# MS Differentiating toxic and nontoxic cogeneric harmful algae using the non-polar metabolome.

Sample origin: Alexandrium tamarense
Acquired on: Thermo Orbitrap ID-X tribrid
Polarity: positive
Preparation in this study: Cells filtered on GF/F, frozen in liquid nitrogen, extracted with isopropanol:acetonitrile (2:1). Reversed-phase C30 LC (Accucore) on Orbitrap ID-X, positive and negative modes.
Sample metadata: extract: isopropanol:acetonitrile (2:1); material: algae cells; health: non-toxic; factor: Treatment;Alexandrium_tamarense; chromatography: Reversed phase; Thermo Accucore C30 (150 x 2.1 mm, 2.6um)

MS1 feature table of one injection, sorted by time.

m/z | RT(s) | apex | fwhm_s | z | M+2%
590.551 | 381 | 6.0e5 | 4 | 1 | -
672.593 | 381 | 3.9e5 | 5 | 1 | 15
480.514 | 381 | 5.5e5 | 6 | 1 | -
635.609 | 381 | 5.4e5 | 3 | 1 | -
851.568 | 381 | 4.4e5 | 5 | 1 | 24
691.671 | 381 | 4.4e5 | 4 | 1 | 14
612.533 | 381 | 3.9e5 | 4 | 1 | -
900.729 | 381 | 3.4e5 | 4 | 1 | 23
951.584 | 381 | 2.8e5 | 4 | 1 | -
1454.929 | 382 | 4.7e5 | 5 | 1 | 42
1554.107 | 382 | 6.0e5 | 4 | 1 | 53
1166.787 | 384 | 1.8e6 | 4 | 1 | 31
906.661 | 384 | 1.5e6 | 4 | 1 | 26
883.585 | 384 | 1.3e6 | 4 | 1 | 23
866.630 | 384 | 3.5e5 | 4 | 1 | -
1054.684 | 385 | 2.0e6 | 4 | 1 | 27
1068.700 | 385 | 1.5e6 | 4 | 1 | 29
948.708 | 385 | 5.3e5 | 4 | 1 | 20
989.561 | 385 | 4.8e5 | 4 | 1 | 28
981.595 | 385 | 3.7e5 | 3 | 1 | 16
1092.738 | 385 | 1.2e6 | 4 | 1 | 18
966.572 | 385 | 5.9e5 | 4 | - | -
1070.823 | 385 | 5.8e5 | 4 | 1 | 23
970.580 | 385 | 5.3e5 | 3 | 1 | 12
892.745 | 385 | 2.9e5 | 3 | 1 | -
911.745 | 386 | 3.6e5 | 4 | 1 | 29
1264.933 | 386 | 6.6e5 | 4 | 1 | 45
907.522 | 386 | 3.5e5 | 6 | 1 | 21
414.270 | 386 | 3.5e5 | 27 | - | -
762.709 | 386 | 2.9e5 | 4 | 1 | -
832.241 | 387 | 1.2e6 | 4 | 1 | 49
697.586 | 387 | 5.7e5 | 4 | 1 | -
802.740 | 387 | 3.5e5 | 4 | 1 | 17
859.252 | 387 | 3.1e5 | 3 | 1 | -
701.619 | 387 | 2.4e6 | 4 | 1 | 11
723.601 | 387 | 2.0e6 | 4 | 1 | 12
436.342 | 387 | 1.5e6 | 43 | 1 | -
1380.913 | 387 | 1.0e6 | 4 | 1 | 45
788.724 | 387 | 9.4e5 | 4 | 1 | 15
746.677 | 387 | 8.7e5 | 4 | 1 | 12
675.604 | 387 | 6.4e5 | 4 | 1 | 14
416.373 | 387 | 4.6e5 | 43 | 1 | -
1155.048 | 387 | 4.3e5 | 3 | 1 | 36
1280.882 | 387 | 3.9e5 | 4 | 1 | 45
854.630 | 387 | 3.7e5 | 4 | 1 | 20
586.541 | 388 | 2.4e6 | 3 | 1 | 6
413.266 | 388 | 1.2e6 | 50 | - | -
1094.754 | 388 | 7.8e5 | 4 | 1 | 33
551.503 | 388 | 6.4e5 | 3 | 1 | -
659.484 | 388 | 4.7e5 | 4 | 1 | -
960.786 | 388 | 4.5e5 | 4 | 1 | 16
974.802 | 388 | 3.2e5 | 4 | 1 | -
1066.755 | 388 | 1.1e6 | 4 | 1 | 24
1147.909 | 388 | 7.7e5 | 3 | 1 | 30
1474.953 | 388 | 5.8e5 | 4 | 1 | 51
890.708 | 388 | 5.3e5 | 3 | 1 | -
1142.954 | 388 | 3.8e5 | 3 | 1 | 29
313.274 | 388 | 3.8e5 | 4 | 1 | -
1186.018 | 389 | 2.9e6 | 3 | 1 | 33
899.818 | 389 | 4.5e5 | 3 | 1 | -
1181.063 | 389 | 3.4e5 | 3 | 1 | 31
1212.034 | 390 | 1.7e6 | 4 | 1 | 28
986.802 | 390 | 6.6e5 | 4 | 1 | 25
577.519 | 390 | 6.0e5 | 4 | 1 | -
554.598 | 390 | 5.4e5 | 4 | 1 | -
916.724 | 390 | 5.1e5 | 4 | 1 | -
531.522 | 390 | 4.4e5 | 4 | 1 | -
1248.901 | 390 | 4.0e5 | 4 | 1 | 31
849.662 | 390 | 3.8e5 | 4 | - | -
553.578 | 390 | 3.0e5 | 4 | - | -
743.559 | 390 | 2.0e6 | 4 | 1 | 12
766.635 | 390 | 5.3e5 | 5 | 1 | -
685.499 | 391 | 3.8e5 | 4 | 1 | -
535.556 | 391 | 1.2e6 | 4 | 1 | -
636.677 | 391 | 6.9e5 | 4 | 1 | -
903.563 | 391 | 3.2e5 | 4 | 1 | -
622.661 | 392 | 8.5e5 | 4 | 1 | -
693.564 | 392 | 4.0e5 | 4 | 1 | -
895.621 | 392 | 2.3e6 | 3 | 1 | 17
918.698 | 392 | 9.4e5 | 4 | 1 | 18
764.619 | 392 | 9.0e5 | 4 | 1 | 17
662.572 | 392 | 5.0e5 | 4 | 1 | -
856.703 | 392 | 4.6e5 | 3 | 1 | -
881.627 | 392 | 3.9e5 | 3 | 1 | -
173.448 | 392 | 2.9e5 | 7 | - | -
791.790 | 393 | 4.6e5 | 5 | 1 | 22
1144.769 | 393 | 4.4e5 | 4 | 1 | 30
1372.832 | 393 | 3.1e5 | 3 | 1 | 45
1121.726 | 394 | 8.9e5 | 4 | 1 | 27
1355.805 | 394 | 4.7e5 | 4 | 1 | 28
879.600 | 394 | 4.5e5 | 3 | - | -
973.509 | 394 | 3.0e5 | 4 | 1 | 39
950.723 | 395 | 1.7e6 | 3 | 1 | 21
964.739 | 395 | 1.1e6 | 3 | 1 | -
907.656 | 395 | 9.4e5 | 3 | 1 | -
868.645 | 395 | 4.6e5 | 4 | 1 | 28
898.713 | 395 | 4.4e5 | 4 | 1 | -
464.373 | 395 | 2.9e5 | 7 | - | -
852.671 | 395 | 8.0e5 | 4 | 1 | 25
892.645 | 395 | 6.9e5 | 3 | 1 | 18
